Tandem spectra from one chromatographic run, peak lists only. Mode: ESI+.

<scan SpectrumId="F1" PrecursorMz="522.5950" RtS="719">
<mzs>131.1558 154.1358 158.9642 200.9520 226.9510 252.8886 265.9529 298.9202 299.0406 301.1402 337.0243 385.1857 385.3185 436.2589 457.2947 459.2545 497.2775 520.8271 522.5964</mzs>
<intensities>0.045 0.042 0.066 0.120 0.039 0.063 0.054 0.037 0.027 0.086 0.056 0.065 0.025 0.054 0.059 0.069 0.079 0.073 1.000</intensities>
</scan>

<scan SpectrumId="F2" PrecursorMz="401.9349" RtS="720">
<mzs>129.9870 136.1064 158.9684 196.9790 197.9680 198.9924 233.0819 241.0486 263.1370 267.1521 283.2652 289.1539 364.1284 382.0832 399.3200</mzs>
<intensities>1.000 0.145 0.299 0.079 0.224 0.091 0.124 0.157 0.088 0.109 0.148 0.145 0.166 0.136 0.100</intensities>
</scan>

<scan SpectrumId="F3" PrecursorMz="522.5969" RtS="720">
<mzs>150.1251 163.0726 200.9624 202.9563 219.1411 249.9037 254.0865 270.3069 298.9136 304.0866 317.2082 320.7555 338.9234 342.0780 345.1843 389.1686 465.2280 481.4338 484.9949 519.3116 520.4733 522.5967</mzs>
<intensities>0.075 0.093 0.061 0.085 0.081 0.067 0.084 0.104 0.040 0.075 0.079 0.079 0.070 0.055 0.119 0.072 0.041 0.062 0.052 0.079 0.055 1.000</intensities>
</scan>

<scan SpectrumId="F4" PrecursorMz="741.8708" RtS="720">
<mzs>158.9672 175.9532 197.9718 200.9505 226.9529 265.9618 266.9537 268.9572 333.9480 336.9244 362.2510 362.9317 366.9059 372.1548 378.8999 381.0724 430.9107 431.9205 437.1659 449.3294 469.9301 566.8923</mzs>
<intensities>0.176 0.154 0.168 0.316 1.000 0.854 0.271 0.144 0.136 0.285 0.162 0.247 0.133 0.160 0.133 0.133 0.160 0.138 0.136 0.183 0.186 0.149</intensities>
</scan>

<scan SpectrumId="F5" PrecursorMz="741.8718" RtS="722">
<mzs>158.9637 197.9724 200.8248 200.9541 224.8408 226.9507 227.9550 241.0679 265.9620 294.9430 295.9490 333.9542 336.9275 362.9252 386.9312 404.9153 404.9603 447.9393 516.4598 530.8415 540.8933 573.8549</mzs>
<intensities>0.195 0.160 0.160 1.000 0.176 0.401 0.169 0.202 0.648 0.169 0.173 0.215 0.479 0.645 0.179 0.335 0.182 0.160 0.215 0.163 0.166 0.215</intensities>
</scan>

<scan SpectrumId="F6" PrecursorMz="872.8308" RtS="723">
<mzs>158.9588 226.9501 242.9253 259.9192 339.1295 362.9272 405.3406 422.8839 430.9176 446.8825 505.3890 530.9329 534.8241 564.4822 605.9025 651.8654 664.9021 701.8364 702.8627 703.8729 838.8762 869.7353</mzs>
<intensities>0.180 1.000 0.152 0.159 0.146 0.518 0.162 0.149 0.372 0.143 0.207 0.165 0.156 0.146 0.149 0.171 0.216 0.143 0.305 0.195 0.195 0.174</intensities>
</scan>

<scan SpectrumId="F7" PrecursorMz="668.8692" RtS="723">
<mzs>158.9651 160.8569 224.0595 226.9499 265.9635 294.9318 352.8927 354.1762 362.9250 363.9272 382.8976 390.9658 430.9148 432.9205 485.0881 486.8825 498.9028 566.8862 570.8739 573.1635 634.8674 639.8383</mzs>
<intensities>0.296 0.108 0.102 1.000 0.122 0.114 0.134 0.130 0.934 0.170 0.096 0.094 0.738 0.096 0.094 0.094 0.182 0.442 0.094 0.122 0.204 0.118</intensities>
</scan>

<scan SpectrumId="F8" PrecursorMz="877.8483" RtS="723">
<mzs>91.9665 206.0647 226.9517 242.9191 336.9254 362.9283 401.9323 404.9110 420.8891 430.9240 447.9138 469.9254 472.9077 498.8992 537.9182 540.8906 541.9054 608.8608 673.8716 676.8632 677.8502 702.8596</mzs>
<intensities>0.171 0.153 1.000 0.293 0.332 0.605 0.281 0.386 0.150 0.548 0.150 0.455 0.338 0.365 0.204 0.192 0.201 0.437 0.162 0.156 0.195 0.171</intensities>
</scan>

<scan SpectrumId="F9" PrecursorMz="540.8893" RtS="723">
<mzs>129.9906 132.1243 132.9904 158.9651 174.9414 197.9730 200.9502 201.9516 202.9512 216.9230 226.9500 243.9438 246.9588 247.9042 265.9578 284.2885 290.8627 310.9205 383.8874 497.2835 516.8486 539.3348</mzs>
<intensities>0.187 0.079 0.101 0.104 0.099 0.079 1.000 0.088 0.103 0.108 0.186 0.079 0.076 0.101 0.114 0.122 0.086 0.157 0.101 0.088 0.094 0.096</intensities>
</scan>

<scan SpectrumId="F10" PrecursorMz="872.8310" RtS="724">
<mzs>158.9655 226.9495 227.9579 261.9058 265.9570 362.9283 381.2926 429.7049 430.9155 432.9122 498.9034 499.0514 566.8740 567.8822 599.0639 634.8815 666.9152 667.1927 670.5383 695.8965 783.8729 855.8313</mzs>
<intensities>0.316 1.000 0.091 0.141 0.094 0.241 0.079 0.101 0.371 0.129 0.320 0.115 0.180 0.088 0.103 0.175 0.084 0.089 0.079 0.088 0.108 0.094</intensities>
</scan>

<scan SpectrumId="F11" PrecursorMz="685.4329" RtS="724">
<mzs>130.9898 132.9927 150.1279 158.9644 197.9766 226.9501 247.0902 265.9686 276.9375 333.9488 345.1148 348.9966 430.9096 434.8854 445.3566 472.9056 479.2410 529.0361 619.5186 683.3640 683.4473 685.4386</mzs>
<intensities>0.100 0.127 0.134 0.100 0.118 0.385 0.131 0.192 0.114 0.122 0.143 0.105 0.212 0.111 0.114 0.183 0.125 0.154 0.102 0.125 0.122 1.000</intensities>
</scan>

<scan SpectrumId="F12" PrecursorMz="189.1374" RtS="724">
<mzs>131.0719 134.0970 135.8492 148.1115 149.1164 150.1194 151.1783 157.0806 158.0924 160.1156 172.1101 173.1115 174.1135 175.1310 184.8028</mzs>
<intensities>0.120 1.000 0.061 0.134 0.324 0.124 0.068 0.099 0.139 0.106 0.122 0.113 0.103 0.073 0.061</intensities>
</scan>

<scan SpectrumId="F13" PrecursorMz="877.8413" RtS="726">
<mzs>90.9749 217.1040 226.9490 265.9574 300.8546 336.9480 362.9302 364.9385 401.9380 401.9859 403.9514 430.9084 443.1334 469.9224 470.9144 472.6502 474.9418 498.9024 537.9034 540.8868 635.8876 642.1409</mzs>
<intensities>0.241 0.238 1.000 0.528 0.200 0.294 0.362 0.193 0.358 0.230 0.196 0.298 0.204 0.306 0.283 0.230 0.200 0.306 0.211 0.208 0.200 0.204</intensities>
</scan>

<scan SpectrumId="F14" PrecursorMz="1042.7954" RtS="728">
<mzs>158.9614 159.9646 197.9779 226.9511 362.9291 379.1760 430.9139 431.9106 432.9188 498.9009 566.8912 567.8853 634.8770 702.8699 704.8448 740.3861 770.8462 770.9675 771.0270 804.8504 838.8550 974.9020</mzs>
<intensities>0.259 0.167 0.154 1.000 0.505 0.200 0.754 0.321 0.184 0.921 0.895 0.174 0.862 0.561 0.177 0.167 0.558 0.246 0.167 0.239 0.236 0.184</intensities>
</scan>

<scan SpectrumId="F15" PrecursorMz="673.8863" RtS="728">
<mzs>129.9886 159.0020 197.9782 200.9536 218.9237 226.9516 242.9229 265.9618 267.2699 268.9443 282.9713 288.1436 294.9431 310.8959 337.9247 362.9263 366.9259 377.1364 393.2989 401.9398 430.9166 447.9096</mzs>
<intensities>0.266 0.152 0.114 0.368 0.118 1.000 0.107 0.817 0.116 0.112 0.109 0.116 0.118 0.109 0.150 0.214 0.170 0.132 0.121 0.172 0.136 0.107</intensities>
</scan>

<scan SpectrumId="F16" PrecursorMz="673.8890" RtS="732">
<mzs>129.9920 135.0017 158.9645 197.9717 200.9507 201.9546 226.9515 243.9347 255.9306 265.9595 267.0262 267.9734 294.9450 336.9243 362.9355 401.9384 404.9141 430.9199 472.8974 569.8906 604.5228 607.5113</mzs>
<intensities>0.161 0.142 0.306 0.376 0.797 0.135 0.689 0.137 0.154 1.000 0.130 0.128 0.130 0.321 0.133 0.198 0.241 0.147 0.142 0.128 0.140 0.125</intensities>
</scan>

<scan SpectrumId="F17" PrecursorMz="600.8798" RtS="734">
<mzs>90.9787 150.1261 152.8960 158.9634 159.1727 200.9487 226.9492 227.9608 237.1440 294.9391 295.9453 336.2256 354.8955 362.9297 363.9246 420.8563 430.9135 430.9728 431.9093 498.9021 566.8794 598.3966</mzs>
<intensities>0.074 0.065 0.073 0.179 0.090 0.065 1.000 0.086 0.064 0.245 0.070 0.061 0.074 0.278 0.188 0.073 0.506 0.080 0.080 0.183 0.135 0.098</intensities>
</scan>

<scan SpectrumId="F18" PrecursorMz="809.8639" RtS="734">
<mzs>150.1283 158.9644 226.9498 228.9486 243.9406 265.9589 294.9430 330.2385 336.9245 338.9461 362.9257 401.9348 404.9184 430.9147 441.3002 459.3752 469.9442 472.9065 488.8781 540.8966 566.8909 634.8752</mzs>
<intensities>0.566 0.315 1.000 0.175 0.265 0.501 0.228 0.183 0.183 0.177 0.485 0.279 0.330 0.276 0.186 0.183 0.287 0.485 0.203 0.248 0.200 0.211</intensities>
</scan>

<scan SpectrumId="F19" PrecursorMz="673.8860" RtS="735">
<mzs>109.0970 129.9876 136.1067 158.9602 200.9546 213.1262 226.9500 239.9719 242.9294 245.9651 265.9622 266.9747 268.9357 307.9376 331.9477 336.9295 362.9225 404.9155 437.1709 465.2331 498.9133 558.5681</mzs>
<intensities>0.130 0.124 0.169 0.328 0.148 0.172 0.847 0.138 0.132 0.153 1.000 0.153 0.328 0.167 0.167 0.312 0.265 0.135 0.151 0.148 0.130 0.130</intensities>
</scan>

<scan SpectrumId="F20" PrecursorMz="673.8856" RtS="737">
<mzs>129.9874 158.9657 176.9293 200.9512 226.9521 265.9606 266.9603 267.9571 271.0412 294.9447 302.9781 336.9239 340.8986 363.9359 393.2242 401.9438 430.9205 431.8987 447.2869 526.8737 543.8696 615.5134</mzs>
<intensities>0.170 0.182 0.145 0.892 1.000 0.531 0.188 0.157 0.148 0.164 0.185 0.306 0.148 0.225 0.142 0.142 0.231 0.142 0.151 0.207 0.157 0.185</intensities>
</scan>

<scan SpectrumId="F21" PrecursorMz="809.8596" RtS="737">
<mzs>135.0017 150.1279 158.9637 210.8721 226.9546 227.9551 242.9213 265.9600 294.9404 336.9227 362.9291 363.9283 364.9655 401.9400 404.9162 430.9118 447.9064 469.9295 472.9060 558.8558 566.8967 583.9064</mzs>
<intensities>0.174 0.829 0.309 0.171 1.000 0.168 0.214 0.462 0.367 0.572 0.382 0.168 0.177 0.425 0.376 0.542 0.257 0.318 0.266 0.168 0.235 0.190</intensities>
</scan>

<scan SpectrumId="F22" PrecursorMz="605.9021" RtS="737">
<mzs>129.9843 151.1222 158.9652 197.9713 199.0633 200.9524 226.9495 227.9562 265.9598 302.9920 304.9594 309.9915 333.9592 336.9178 372.1944 375.9396 377.3030 401.9384 404.9084 430.9012 474.8773 603.5787</mzs>
<intensities>0.253 0.150 0.253 0.273 0.144 0.700 1.000 0.200 0.874 0.147 0.144 0.185 0.177 0.294 0.156 0.288 0.147 0.132 0.138 0.147 0.144 0.165</intensities>
</scan>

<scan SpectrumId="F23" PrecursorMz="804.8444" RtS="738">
<mzs>158.9649 226.9532 227.9543 294.9437 326.8988 362.9238 393.9196 430.9141 431.9055 472.9196 498.9170 566.8817 566.9020 623.3450 634.8792 635.8840 670.1743 702.8756 770.8591 793.8464 801.6965 802.7050</mzs>
<intensities>0.136 1.000 0.130 0.092 0.099 0.207 0.081 0.312 0.092 0.084 0.125 0.155 0.132 0.097 0.107 0.089 0.122 0.229 0.197 0.082 0.135 0.089</intensities>
</scan>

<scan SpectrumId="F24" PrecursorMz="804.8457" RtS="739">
<mzs>158.9647 206.9374 226.8630 226.9529 227.9547 294.9430 295.9529 362.8590 362.9282 378.8979 430.9169 431.9304 498.9009 540.9003 566.8889 567.8907 568.8942 634.8733 634.9379 702.8797 770.8564 783.8525</mzs>
<intensities>0.217 0.133 0.220 1.000 0.253 0.394 0.160 0.152 0.149 0.152 0.674 0.177 0.394 0.158 0.418 0.166 0.139 0.215 0.163 0.255 0.272 0.168</intensities>
</scan>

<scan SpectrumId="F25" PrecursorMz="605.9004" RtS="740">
<mzs>128.9550 129.9876 164.1145 197.9734 200.9523 201.9549 221.9766 226.9535 227.9647 242.0519 242.9631 265.9619 267.9640 298.9150 336.9279 358.9346 362.9402 374.9260 402.9171 434.9020 474.8780 501.3181</mzs>
<intensities>0.299 0.166 0.213 0.153 0.788 0.186 0.213 1.000 0.183 0.159 0.163 0.532 0.176 0.203 0.289 0.206 0.223 0.163 0.176 0.249 0.163 0.159</intensities>
</scan>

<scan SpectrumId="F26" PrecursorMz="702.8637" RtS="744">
<mzs>90.9766 158.9631 216.9167 226.9500 227.9557 228.9538 255.9330 294.9379 362.9276 363.9305 363.9690 364.9264 425.1246 430.9136 432.9210 435.2001 474.3296 498.8962 542.9030 566.8911 634.8680 634.9282</mzs>
<intensities>0.023 0.058 0.015 1.000 0.047 0.055 0.014 0.166 0.289 0.029 0.015 0.024 0.015 0.141 0.022 0.015 0.015 0.034 0.017 0.046 0.014 0.016</intensities>
</scan>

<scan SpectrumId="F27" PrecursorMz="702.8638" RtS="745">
<mzs>158.9633 160.9703 200.9542 226.9504 227.9552 228.9549 289.2185 294.9376 323.1770 336.9373 362.9260 363.9270 366.3271 366.9140 430.9148 431.9055 433.0898 433.9061 451.8770 498.9043 566.8936 660.8381</mzs>
<intensities>0.126 0.014 0.015 1.000 0.052 0.013 0.014 0.067 0.015 0.021 0.275 0.040 0.016 0.014 0.129 0.016 0.018 0.014 0.015 0.030 0.013 0.015</intensities>
</scan>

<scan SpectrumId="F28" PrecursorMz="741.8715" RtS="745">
<mzs>129.9885 174.9359 197.9721 200.9502 226.9529 265.9628 270.9815 294.9462 313.2793 336.9228 362.9231 389.1887 401.9353 402.9556 420.9213 430.9259 431.9309 469.9395 470.9250 515.8712 537.9162 739.3675</mzs>
<intensities>0.186 0.250 0.199 0.276 1.000 0.334 0.131 0.154 0.133 0.255 0.208 0.158 0.229 0.126 0.139 0.139 0.124 0.206 0.118 0.118 0.124 0.118</intensities>
</scan>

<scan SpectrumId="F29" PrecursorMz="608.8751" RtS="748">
<mzs>174.9371 198.9481 200.9526 226.9500 231.0877 239.1559 265.9640 266.9578 270.9767 311.9251 330.9734 333.9527 336.9296 338.9684 339.9288 362.9226 404.9148 430.9123 466.2301 471.3233 472.9000 529.1693</mzs>
<intensities>0.305 0.137 0.494 0.723 0.132 0.158 0.364 0.155 0.318 0.132 0.135 0.163 1.000 0.168 0.140 0.183 0.466 0.165 0.140 0.163 0.186 0.142</intensities>
</scan>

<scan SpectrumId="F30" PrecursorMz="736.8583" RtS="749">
<mzs>115.9964 158.9635 214.9326 226.9515 227.9595 294.9419 296.1489 362.9267 404.2096 430.9145 431.9387 432.9275 498.7561 498.8978 566.8836 566.9702 634.8809 655.8635 670.4233 702.8666 702.9318 734.5854</mzs>
<intensities>0.115 0.153 0.095 1.000 0.117 0.252 0.122 0.540 0.106 0.628 0.214 0.111 0.099 0.405 0.349 0.099 0.250 0.100 0.099 0.175 0.104 0.117</intensities>
</scan>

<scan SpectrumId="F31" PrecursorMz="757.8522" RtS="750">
<mzs>200.9492 216.9202 226.9509 227.9628 265.9559 267.1313 283.9478 294.9434 362.9163 363.9413 404.9241 418.9337 430.9247 431.0076 469.9222 472.9153 545.9671 566.8880 566.9228 621.5396 721.9483 725.4443</mzs>
<intensities>0.169 0.224 1.000 0.187 0.178 0.166 0.202 0.387 0.269 0.178 0.148 0.175 0.211 0.169 0.163 0.260 0.160 0.224 0.363 0.169 0.151 0.157</intensities>
</scan>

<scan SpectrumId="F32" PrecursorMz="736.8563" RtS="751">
<mzs>64.0238 158.9636 226.9525 255.0372 294.9382 359.1421 362.9290 363.9327 430.9149 430.9652 431.9127 432.9188 490.8749 498.9062 499.8889 566.8890 567.8859 634.8754 636.8956 702.8800 702.9616 733.2949</mzs>
<intensities>0.103 0.186 1.000 0.153 0.190 0.105 0.326 0.172 0.558 0.097 0.109 0.095 0.101 0.289 0.097 0.186 0.101 0.293 0.097 0.103 0.099 0.105</intensities>
</scan>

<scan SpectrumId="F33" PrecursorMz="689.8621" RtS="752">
<mzs>112.9995 158.9627 159.9668 226.9506 265.9585 294.9352 352.8982 362.9296 386.2728 420.8895 430.9090 431.9264 432.9196 472.9018 537.9135 566.8776 608.8771 619.5302 624.8489 634.8680 676.8647 686.4373</mzs>
<intensities>0.197 0.511 0.245 1.000 0.471 0.186 0.270 0.467 0.193 0.318 0.540 0.186 0.186 0.343 0.281 0.343 0.193 0.277 0.201 0.215 0.245 0.274</intensities>
</scan>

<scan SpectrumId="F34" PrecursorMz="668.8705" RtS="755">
<mzs>158.9611 162.0479 200.9516 226.9507 227.9525 265.9668 326.9989 352.9001 362.9247 397.2556 410.1631 418.8379 430.9140 431.9100 432.9205 498.8956 499.9042 502.8866 556.8435 566.8875 599.5670 634.8658</mzs>
<intensities>0.215 0.059 0.104 1.000 0.102 0.104 0.064 0.075 0.455 0.070 0.067 0.062 0.355 0.127 0.070 0.118 0.145 0.067 0.061 0.242 0.065 0.115</intensities>
</scan>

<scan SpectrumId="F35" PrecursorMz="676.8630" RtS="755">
<mzs>135.0015 158.9637 200.9502 226.9537 242.9129 265.9599 336.9282 339.1954 362.9240 378.9047 401.9376 404.9157 405.9258 430.9148 447.9180 448.9294 472.9008 474.9202 498.8883 599.8338 610.9099 674.5692</mzs>
<intensities>0.177 0.329 0.432 0.826 0.168 0.306 1.000 0.171 0.303 0.168 0.181 0.719 0.194 0.397 0.258 0.203 0.339 0.171 0.187 0.168 0.203 0.245</intensities>
</scan>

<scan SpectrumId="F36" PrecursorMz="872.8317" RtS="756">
<mzs>158.9656 226.9525 294.9459 295.9522 362.9286 363.9279 393.2854 430.9102 431.9157 469.9240 498.9054 566.8746 571.6921 634.8624 702.8681 703.8676 770.7999 770.8423 771.8062 803.0953 838.8506 870.7653</mzs>
<intensities>0.168 1.000 0.386 0.153 0.548 0.165 0.159 0.735 0.159 0.280 0.324 0.187 0.156 0.321 0.302 0.181 0.165 0.162 0.150 0.162 0.365 0.156</intensities>
</scan>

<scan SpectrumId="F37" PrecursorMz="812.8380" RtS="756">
<mzs>150.1267 151.1340 158.9576 226.9491 239.9628 265.9649 336.9293 401.9358 407.9532 430.9135 446.9160 455.3022 469.9120 470.9222 472.9071 498.8976 540.8934 542.9251 566.8815 608.8947 676.9023 698.9711</mzs>
<intensities>0.653 0.172 0.175 1.000 0.150 0.148 0.175 0.333 0.172 0.262 0.238 0.156 0.235 0.224 0.221 0.180 0.339 0.150 0.156 0.262 0.183 0.167</intensities>
</scan>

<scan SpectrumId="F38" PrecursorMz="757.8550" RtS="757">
<mzs>158.9618 226.9516 341.0195 362.9224 364.9195 401.9447 417.9219 420.8892 430.9102 473.9046 482.9995 486.9606 488.8917 498.9024 537.9158 556.8489 567.9058 619.5308 676.8557 677.8398 741.8696 744.8330</mzs>
<intensities>0.273 1.000 0.149 0.605 0.146 0.146 0.138 0.252 0.239 0.154 0.149 0.156 0.156 0.151 0.202 0.159 0.164 0.220 0.228 0.170 0.164 0.154</intensities>
</scan>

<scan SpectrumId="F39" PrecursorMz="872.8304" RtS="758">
<mzs>158.9720 226.9520 227.9561 294.9427 298.9590 362.9294 408.9387 421.0932 430.9154 432.9346 469.9130 498.9063 566.8903 600.8432 634.8768 702.8771 733.8374 734.8027 741.8759 770.8560 828.6120 838.8444</mzs>
<intensities>0.149 1.000 0.126 0.181 0.116 0.463 0.128 0.116 0.423 0.112 0.162 0.211 0.204 0.103 0.223 0.398 0.130 0.105 0.122 0.259 0.116 0.124</intensities>
</scan>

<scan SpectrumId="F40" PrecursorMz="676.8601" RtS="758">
<mzs>129.9874 200.9533 226.9505 242.9253 294.9403 336.9278 337.9380 340.8946 362.9252 363.9204 401.9468 404.9157 405.0482 406.9292 430.9172 446.8752 469.9330 470.9311 472.9051 498.8946 508.9476 537.9168</mzs>
<intensities>0.287 0.448 1.000 0.215 0.230 0.417 0.324 0.221 0.661 0.199 0.361 0.832 0.199 0.215 0.380 0.277 0.209 0.193 0.645 0.206 0.193 0.265</intensities>
</scan>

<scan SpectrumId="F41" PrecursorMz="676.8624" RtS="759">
<mzs>200.9549 226.9501 228.9541 242.9286 265.9618 266.9680 268.9618 311.0160 333.9605 336.9247 338.9617 362.9285 378.8901 381.2973 401.9406 402.9491 404.9162 447.9149 469.9243 472.8982 540.8961 582.8585</mzs>
<intensities>0.244 1.000 0.289 0.171 0.225 0.216 0.278 0.160 0.188 0.596 0.177 0.315 0.174 0.166 0.163 0.225 0.407 0.214 0.225 0.166 0.191 0.157</intensities>
</scan>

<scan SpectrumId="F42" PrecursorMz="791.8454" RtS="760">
<mzs>129.9876 158.9655 200.9467 226.9506 265.9509 362.9272 406.3399 430.9201 448.9221 498.9096 515.9363 517.9227 540.9040 541.8857 566.9108 607.8898 610.9130 702.8846 741.8676 744.8539 750.8923 770.8824</mzs>
<intensities>0.156 0.111 0.136 1.000 0.136 0.116 0.141 0.323 0.116 0.136 0.116 0.123 0.178 0.156 0.119 0.146 0.128 0.116 0.128 0.126 0.151 0.128</intensities>
</scan>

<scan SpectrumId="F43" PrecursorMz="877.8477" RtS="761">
<mzs>200.9532 226.9501 227.9615 304.9772 319.1587 336.9250 339.0313 362.9231 393.2920 401.9440 402.9470 404.9219 430.9169 438.8633 469.9253 472.8999 498.8954 498.9146 540.8990 702.8646 719.8464 845.1660</mzs>
<intensities>0.296 1.000 0.207 0.188 0.182 0.458 0.198 0.309 0.191 0.398 0.175 0.280 0.354 0.162 0.261 0.481 0.233 0.204 0.433 0.252 0.172 0.201</intensities>
</scan>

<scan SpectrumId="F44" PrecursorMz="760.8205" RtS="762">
<mzs>123.0550 158.9615 204.0806 216.9232 226.9516 226.9908 265.9669 284.9110 294.9317 336.9340 337.9166 352.8926 378.8960 379.9000 380.9520 420.8882 430.9127 430.9424 498.9168 570.8652 650.8631 757.6278</mzs>
<intensities>0.201 0.392 0.194 0.372 1.000 0.222 0.253 0.205 0.219 0.271 0.212 0.406 0.198 0.222 0.170 0.229 0.198 0.201 0.201 0.177 0.219 0.191</intensities>
</scan>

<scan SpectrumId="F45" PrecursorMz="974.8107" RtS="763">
<mzs>129.9824 158.9641 226.9501 228.9549 253.1418 294.9437 362.9231 377.9589 430.9099 431.9112 437.2004 496.8294 498.8983 566.8899 567.8928 568.8959 634.8831 636.8818 702.8599 770.8611 856.8187 907.8148</mzs>
<intensities>0.090 0.242 0.608 0.097 0.094 0.095 0.259 0.077 1.000 0.108 0.077 0.097 0.788 0.786 0.090 0.141 0.306 0.078 0.157 0.175 0.080 0.078</intensities>
</scan>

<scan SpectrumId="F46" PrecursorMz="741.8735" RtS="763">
<mzs>200.9494 226.9492 227.9546 242.9276 265.9607 289.2180 294.9422 297.0719 336.9277 362.9270 363.9344 378.9113 404.9143 414.3359 423.9228 430.9102 437.2072 448.9112 472.8938 514.9014 566.8897 714.8852</mzs>
<intensities>0.170 1.000 0.117 0.150 0.576 0.117 0.124 0.117 0.366 0.208 0.117 0.124 0.183 0.128 0.121 0.271 0.121 0.117 0.135 0.130 0.137 0.119</intensities>
</scan>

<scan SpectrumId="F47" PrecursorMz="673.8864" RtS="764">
<mzs>153.0555 158.9639 197.9775 200.9491 226.9504 242.9280 265.9608 266.9552 268.9342 294.9406 313.2082 336.9218 360.9186 362.9290 393.3055 401.9415 404.9028 430.9247 446.9484 507.2100 529.4511 574.0530</mzs>
<intensities>0.150 0.208 0.132 0.188 1.000 0.129 0.850 0.271 0.137 0.297 0.178 0.429 0.142 0.198 0.137 0.180 0.165 0.132 0.135 0.155 0.132 0.132</intensities>
</scan>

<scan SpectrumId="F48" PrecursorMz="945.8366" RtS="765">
<mzs>158.9634 226.9540 242.9276 294.9366 336.9231 362.9255 401.9430 404.9188 430.9190 469.9292 472.9083 498.8996 537.9052 540.8869 540.9254 608.8724 609.8978 676.8533 692.8401 739.3098 783.8182 943.9788</mzs>
<intensities>0.130 1.000 0.245 0.137 0.130 0.281 0.128 0.288 0.224 0.231 0.261 0.201 0.169 0.172 0.451 0.556 0.140 0.176 0.160 0.135 0.156 0.229</intensities>
</scan>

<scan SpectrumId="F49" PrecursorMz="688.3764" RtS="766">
<mzs>135.0019 158.9629 200.9588 203.8287 226.9520 228.9662 242.9258 265.9600 266.9680 268.9586 289.1180 330.9777 362.9273 363.9375 401.9490 413.2654 430.9146 431.9337 540.8873 669.2040 676.8489 686.4481</mzs>
<intensities>0.148 0.136 0.148 0.138 1.000 0.151 0.141 0.262 0.165 0.163 0.148 0.131 0.242 0.128 0.148 0.153 0.368 0.161 0.210 0.128 0.220 0.395</intensities>
</scan>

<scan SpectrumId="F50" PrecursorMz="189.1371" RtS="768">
<mzs>94.0663 134.0958 135.1017 145.9152 147.1003 148.1127 149.1166 150.1264 158.0925 159.0900 159.1076 160.1121 171.0857 172.1077 173.1115 174.1179 175.1193</mzs>
<intensities>0.143 1.000 0.101 0.082 0.116 0.156 0.397 0.296 0.082 0.119 0.169 0.206 0.114 0.087 0.124 0.138 0.135</intensities>
</scan>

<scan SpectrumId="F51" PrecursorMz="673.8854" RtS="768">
<mzs>123.0422 129.9864 158.9651 173.1196 174.7916 174.9368 197.9742 200.9517 226.9506 242.9212 265.9628 310.9137 319.2755 334.9791 336.9245 362.9232 401.9325 430.9190 431.9152 438.8709 460.2762 514.8828</mzs>
<intensities>0.149 0.136 0.292 0.119 0.125 0.145 0.149 0.509 1.000 0.134 0.829 0.121 0.141 0.136 0.394 0.139 0.182 0.106 0.227 0.106 0.123 0.108</intensities>
</scan>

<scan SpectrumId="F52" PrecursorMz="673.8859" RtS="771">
<mzs>130.0076 158.9617 174.9371 198.9534 200.9509 200.9769 226.9501 242.9263 243.9405 265.9616 268.9461 275.0099 299.1412 328.8835 333.9485 336.9279 362.9271 363.9391 369.4192 528.4911 576.9189 672.3530</mzs>
<intensities>0.147 0.366 0.156 0.162 0.811 0.180 0.785 0.153 0.156 1.000 0.139 0.180 0.147 0.139 0.292 0.386 0.171 0.145 0.142 0.159 0.162 0.150</intensities>
</scan>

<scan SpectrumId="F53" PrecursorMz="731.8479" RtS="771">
<mzs>158.9623 216.9199 223.2081 226.9496 232.9031 333.9340 351.2120 352.8863 354.8970 362.9240 378.8579 393.0657 421.2931 421.9101 430.9059 463.2048 472.8966 488.8603 490.8644 547.3691 566.8845 659.5702</mzs>
<intensities>0.479 0.170 0.170 1.000 0.154 0.139 0.139 0.182 0.179 0.161 0.151 0.176 0.164 0.179 0.164 0.139 0.148 0.191 0.182 0.161 0.213 0.139</intensities>
</scan>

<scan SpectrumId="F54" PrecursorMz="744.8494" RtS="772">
<mzs>163.2125 200.9503 226.9479 266.9668 270.9785 336.9179 357.3210 362.9251 401.9430 403.9466 404.9120 406.9320 430.9158 469.9214 470.9202 472.9041 498.8947 500.9639 537.9168 540.8959 540.9364 579.9191</mzs>
<intensities>0.188 0.168 1.000 0.188 0.171 0.289 0.198 0.500 0.282 0.168 0.443 0.164 0.242 0.409 0.285 0.537 0.279 0.195 0.188 0.245 0.174 0.171</intensities>
</scan>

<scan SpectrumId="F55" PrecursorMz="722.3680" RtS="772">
<mzs>158.9640 209.1209 226.9500 244.9389 294.9394 305.1983 336.9393 362.9292 380.8861 401.9390 417.0021 430.9161 437.2243 446.8993 447.9057 472.9051 498.9010 521.0547 541.9111 607.4309 653.3536 685.4379</mzs>
<intensities>0.298 0.155 1.000 0.196 0.256 0.158 0.170 0.193 0.167 0.164 0.196 0.964 0.170 0.324 0.375 0.176 0.173 0.190 0.155 0.158 0.170 0.188</intensities>
</scan>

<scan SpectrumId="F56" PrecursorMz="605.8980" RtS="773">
<mzs>129.9888 132.9880 158.9634 174.9466 197.9743 198.9815 200.9503 226.9528 242.9278 265.9580 281.1561 294.9280 299.9127 302.2333 323.2595 330.9404 336.9293 397.2275 404.9091 430.9101 443.3636 566.4315</mzs>
<intensities>0.178 0.121 0.309 0.108 0.428 0.096 1.000 0.241 0.115 0.444 0.096 0.106 0.114 0.145 0.141 0.112 0.319 0.117 0.098 0.127 0.090 0.110</intensities>
</scan>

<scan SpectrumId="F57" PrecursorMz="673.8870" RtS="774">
<mzs>134.9991 158.9646 197.9714 200.9543 226.9510 239.9611 242.9189 244.9268 265.9594 284.9030 294.9358 336.9247 347.0139 362.9109 362.9358 381.8660 401.9464 404.9077 447.8882 472.9226 542.8945 570.8641</mzs>
<intensities>0.108 0.411 0.160 0.257 1.000 0.201 0.116 0.114 0.799 0.116 0.112 0.481 0.118 0.249 0.110 0.114 0.166 0.108 0.108 0.127 0.104 0.114</intensities>
</scan>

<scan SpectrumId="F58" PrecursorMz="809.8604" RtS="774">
<mzs>90.9786 150.1274 158.9642 173.0460 198.9731 200.9515 217.1043 226.9536 227.9469 242.9282 265.9603 266.9607 294.9344 336.9243 362.9216 404.9143 430.9171 431.9341 469.9217 472.9058 498.7977 650.8287</mzs>
<intensities>0.184 0.703 0.259 0.135 0.147 0.384 0.138 1.000 0.140 0.292 0.309 0.138 0.147 0.225 0.225 0.411 0.379 0.179 0.401 0.246 0.140 0.155</intensities>
</scan>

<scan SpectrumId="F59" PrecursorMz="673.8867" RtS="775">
<mzs>129.9873 158.9659 197.9781 200.9505 226.9516 227.9491 239.9569 265.9619 268.9614 272.1400 307.2156 336.9283 362.9245 401.9415 404.9124 405.2569 430.9143 434.8942 540.8894 574.8424 603.5463 607.7321</mzs>
<intensities>0.105 0.224 0.135 0.349 0.624 0.117 0.123 1.000 0.099 0.101 0.103 0.513 0.137 0.166 0.099 0.107 0.198 0.101 0.158 0.113 0.125 0.097</intensities>
</scan>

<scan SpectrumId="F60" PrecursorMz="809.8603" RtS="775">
<mzs>150.1271 158.9653 200.9521 226.9483 228.9417 242.9286 265.9619 294.9434 336.9280 350.0239 362.9244 378.9012 401.9365 404.9167 430.9113 437.2090 469.9285 472.9012 566.8874 567.9113 568.9124 702.8603</mzs>
<intensities>0.786 0.277 0.260 1.000 0.147 0.145 0.977 0.191 0.214 0.159 0.286 0.373 0.645 0.364 0.257 0.156 0.269 0.275 0.211 0.165 0.211 0.171</intensities>
</scan>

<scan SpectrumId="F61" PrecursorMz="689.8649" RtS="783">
<mzs>158.9641 200.9599 226.9488 227.9662 294.9322 336.9171 352.8995 362.9229 401.9428 404.9124 420.8926 420.9500 430.9101 472.8984 472.9501 488.8709 500.9156 518.8363 540.9199 619.5181 676.8647 687.4700</mzs>
<intensities>0.248 0.112 1.000 0.142 0.115 0.197 0.170 0.376 0.264 0.165 0.229 0.112 0.411 0.117 0.124 0.138 0.122 0.112 0.223 0.140 0.321 0.112</intensities>
</scan>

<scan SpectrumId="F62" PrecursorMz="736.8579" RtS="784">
<mzs>158.9623 160.9655 226.9498 228.9636 294.9348 362.9264 366.1258 367.1738 381.1550 430.9149 431.9135 432.9213 465.2231 498.9084 499.9055 531.8781 566.8929 566.9579 634.8705 641.8386 702.8624 703.8687</mzs>
<intensities>0.196 0.071 1.000 0.070 0.183 0.766 0.060 0.073 0.060 0.396 0.194 0.121 0.059 0.382 0.057 0.067 0.347 0.057 0.162 0.067 0.282 0.123</intensities>
</scan>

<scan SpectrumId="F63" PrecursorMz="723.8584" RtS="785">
<mzs>158.9634 226.9502 294.9500 336.9329 362.9250 363.9205 379.9205 382.9133 404.9112 430.9135 447.9266 448.9043 449.9253 472.8998 473.9122 500.8983 516.9166 541.8985 608.8815 609.8693 676.8638 721.6096</mzs>
<intensities>0.252 1.000 0.156 0.356 0.238 0.167 0.203 0.186 0.255 0.523 0.145 0.195 0.162 0.258 0.145 0.167 0.148 0.378 0.241 0.252 0.230 0.151</intensities>
</scan>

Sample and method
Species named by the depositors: Scleractinia
Mass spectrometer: maXis
Study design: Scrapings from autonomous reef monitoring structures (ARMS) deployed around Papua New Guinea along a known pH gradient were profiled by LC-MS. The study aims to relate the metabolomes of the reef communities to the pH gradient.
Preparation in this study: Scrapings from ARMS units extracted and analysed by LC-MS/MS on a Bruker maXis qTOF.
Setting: coral reef with pH gradient, Papua New Guinea
Method: maXis qTOF LC-MS
Material: ARMS unit scrapings
Title: Papua New Guinea pH gradient ARMS
Keywords: marine, coral, ARMS
